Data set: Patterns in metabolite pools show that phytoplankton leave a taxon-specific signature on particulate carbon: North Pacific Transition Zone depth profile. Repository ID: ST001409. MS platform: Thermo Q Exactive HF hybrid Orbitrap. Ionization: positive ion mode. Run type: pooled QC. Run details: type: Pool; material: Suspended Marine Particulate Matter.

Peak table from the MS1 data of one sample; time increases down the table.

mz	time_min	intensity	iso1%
380.174	8.31	3.5e4	-
181.097	8.32	6.4e4	-
145.076	8.32	5.2e4	-
144.113	8.32	3.9e4	-
128.107	8.32	3.4e4	-
467.147	8.34	9.1e4	-
142.098	8.34	7.8e4	-
137.082	8.34	5.2e4	-
350.612	8.34	5.1e4	-
290.035	8.34	4.1e4	-
204.113	8.34	3.0e4	-
185.092	8.35	2.0e5	-
178.107	8.35	1.2e5	-
198.113	8.35	1.1e5	-
456.156	8.35	8.0e4	-
313.143	8.35	5.1e4	-
172.110	8.35	4.4e4	-
242.223	8.35	3.3e4	-
447.160	8.37	1.2e5	-
196.083	8.37	8.5e4	-
200.128	8.37	6.0e4	-
62.982	8.37	5.6e4	-
340.620	8.37	4.6e4	-
149.931	8.37	4.5e4	-
339.921	8.37	3.9e4	-
174.103	8.37	3.1e4	-
273.131	8.38	9.1e4	-
175.042	8.38	5.8e4	-
196.021	8.38	4.9e4	-
547.700	8.38	4.8e4	-
128.046	8.38	4.1e4	-
238.915	8.38	3.9e4	-
414.989	8.38	3.5e4	-
135.030	8.40	1.8e5	-
215.065	8.40	7.3e4	-
164.117	8.40	6.6e4	-
255.120	8.40	5.9e4	-
91.095	8.40	5.0e4	-
194.092	8.40	3.2e4	-
209.084	8.41	2.1e5	-
153.041	8.41	1.6e5	-
303.106	8.41	1.4e5	-
190.013	8.41	1.1e5	-
212.033	8.41	1.0e5	-
461.140	8.41	9.6e4	-
110.035	8.41	8.9e4	-
242.033	8.41	6.6e4	-
407.108	8.41	4.8e4	-
173.129	8.41	4.8e4	-
275.104	8.41	3.6e4	-
135.092	8.41	3.2e4	-
325.088	8.43	1.8e5	-
867.341	8.43	1.1e5	-
627.187	8.43	6.6e4	-
336.613	8.43	6.6e4	-
163.110	8.43	5.2e4	-
142.123	8.43	3.7e4	-
228.080	8.44	1.6e5	-
197.115	8.44	1.4e5	-
221.084	8.44	1.2e5	-
128.954	8.44	9.1e4	-
612.226	8.44	7.3e4	-
234.912	8.44	6.0e4	-
182.129	8.44	4.5e4	-
211.108	8.44	4.4e4	-
492.237	8.44	3.4e4	-
97.065	8.44	3.3e4	-
147.121	8.44	3.2e4	-
445.667	8.46	1.2e5	-
520.690	8.46	6.7e4	65
155.118	8.46	4.0e4	-
379.157	8.47	9.4e4	-
401.139	8.47	7.7e4	-
194.129	8.47	5.3e4	-
243.207	8.47	4.6e4	-
100.059	8.47	4.0e4	-
225.123	8.47	3.7e4	-
415.146	8.47	3.4e4	-
149.071	8.49	5.2e4	-
117.103	8.49	4.5e4	-
126.091	8.49	4.5e4	-
602.662	8.49	4.4e4	-
634.271	8.49	3.7e4	-
497.118	8.50	6.7e4	-
259.255	8.50	4.1e4	-
216.085	8.50	3.8e4	-
105.045	8.50	3.7e4	-
177.077	8.50	3.4e4	-
105.074	8.52	1.6e5	-
190.051	8.52	1.0e5	-
172.181	8.52	9.7e4	-
547.073	8.52	9.2e4	-
327.201	8.52	8.2e4	-
88.051	8.52	6.7e4	-
146.092	8.52	5.9e4	-
760.159	8.52	5.8e4	-
227.536	8.52	5.5e4	-
181.127	8.52	4.9e4	-
332.120	8.52	4.6e4	-
150.113	8.52	4.3e4	-
